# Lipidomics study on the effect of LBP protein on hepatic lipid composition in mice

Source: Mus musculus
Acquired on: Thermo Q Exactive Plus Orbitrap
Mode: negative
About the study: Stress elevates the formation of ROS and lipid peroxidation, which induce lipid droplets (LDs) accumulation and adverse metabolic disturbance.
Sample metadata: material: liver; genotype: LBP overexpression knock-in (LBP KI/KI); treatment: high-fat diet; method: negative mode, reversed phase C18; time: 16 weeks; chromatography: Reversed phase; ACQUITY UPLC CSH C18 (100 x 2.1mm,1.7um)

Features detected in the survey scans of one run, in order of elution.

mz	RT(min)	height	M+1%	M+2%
864.5904	14.72	6.5e4	-	-
411.8784	14.72	6.2e4	-	-
434.8595	14.74	5.2e4	-	-
808.5646	14.74	5.1e4	-	-
215.0676	14.74	4.1e4	-	-
223.0266	14.77	9.9e4	-	-
332.9197	14.77	7.8e4	-	-
1628.2776	14.77	7.6e4	-	-
798.8049	14.77	3.8e4	-	-
308.9140	14.79	1.2e5	-	-
238.9299	14.81	1.9e5	-	-
707.6088	14.81	1.4e5	-	-
762.6190	14.81	1.4e5	-	-
452.8458	14.81	9.5e4	-	-
301.5411	14.81	9.2e4	-	-
730.5509	14.81	6.0e4	-	-
704.8110	14.81	4.8e4	-	-
438.8712	14.81	4.6e4	-	-
582.8058	14.81	4.4e4	-	-
614.8308	14.81	4.3e4	-	-
324.8483	14.81	4.1e4	-	-
384.8723	14.81	3.9e4	-	-
600.8536	14.81	3.7e4	-	-
217.1059	14.81	3.6e4	-	-
514.8169	14.81	3.6e4	-	-
215.0273	14.81	3.5e4	-	-
568.8366	14.84	7.6e4	-	-
432.8624	14.84	6.7e4	-	-
425.8625	14.84	5.4e4	-	-
366.8722	14.84	4.5e4	-	-
331.1741	14.84	4.5e4	-	-
374.8308	14.84	4.2e4	-	-
850.8134	14.84	4.0e4	-	-
939.6233	14.84	3.5e4	-	-
838.5748	14.86	6.6e4	-	-
215.0640	14.86	5.8e4	-	-
370.8841	14.86	5.2e4	-	-
265.9489	14.86	4.2e4	-	-
1092.2989	14.86	4.0e4	-	-
215.0293	14.86	3.7e4	-	-
698.7945	14.86	3.7e4	-	-
672.7933	14.86	3.7e4	-	-
246.8525	14.86	3.6e4	-	-
380.7116	14.88	2.9e5	-	-
376.9009	14.88	9.7e4	-	-
444.6407	14.88	4.6e4	-	-
479.8655	14.88	3.7e4	-	-
214.9535	14.90	4.1e4	-	-
232.9130	14.95	4.8e4	-	-
333.9360	14.97	8.2e4	-	-
398.8521	14.97	7.9e4	-	-
426.8465	14.97	4.2e4	-	-
214.9889	14.97	3.7e4	-	-
500.8496	14.99	7.1e4	-	-
526.8507	14.99	4.6e4	-	-
475.8837	14.99	4.5e4	-	-
470.8694	14.99	4.5e4	-	-
887.5249	14.99	4.4e4	-	-
494.8338	15.02	4.3e4	-	-
507.8727	15.04	6.3e4	-	-
1446.9419	15.04	4.6e4	-	-
460.8225	15.04	4.0e4	-	-
354.7022	15.04	3.7e4	-	-
446.8295	15.04	3.6e4	-	-
790.5544	15.06	2.1e5	-	-
708.6472	15.06	1.5e5	-	-
466.8391	15.06	8.0e4	-	-
638.8217	15.06	3.6e4	-	-
228.9011	15.06	3.5e4	-	-
696.6477	15.08	2.1e5	49	-
469.1072	15.08	5.7e4	-	-
391.8939	15.08	3.7e4	-	-
442.8913	15.11	2.7e5	-	-
1495.9555	15.11	1.5e5	99	-
537.0941	15.11	4.3e4	-	-
408.8074	15.11	3.9e4	-	-
510.8783	15.13	2.4e5	-	-
223.0265	15.13	1.2e5	-	-
502.8467	15.13	5.2e4	-	-
639.8529	15.13	4.8e4	-	-
458.8634	15.13	4.7e4	-	-
392.8535	15.13	4.3e4	-	-
203.0907	15.13	3.8e4	-	-
702.8070	15.13	3.7e4	-	-
892.7353	15.15	2.2e5	75	-
882.7070	15.15	1.5e5	-	-
469.9103	15.15	6.9e4	-	-
740.6730	15.15	5.4e4	-	-
572.1744	15.15	4.5e4	-	-
289.8832	15.15	4.1e4	-	-
336.8918	15.15	4.1e4	-	-
394.8504	15.15	4.0e4	-	-
974.6430	15.18	2.5e5	61	-
822.5793	15.18	7.1e4	-	-
575.8599	15.18	4.2e4	-	-
527.8682	15.18	3.6e4	-	-
708.6475	15.20	2.1e5	58	-
698.6188	15.20	1.2e5	-	-
725.6374	15.20	4.9e4	-	-
820.5632	15.22	4.6e4	-	-
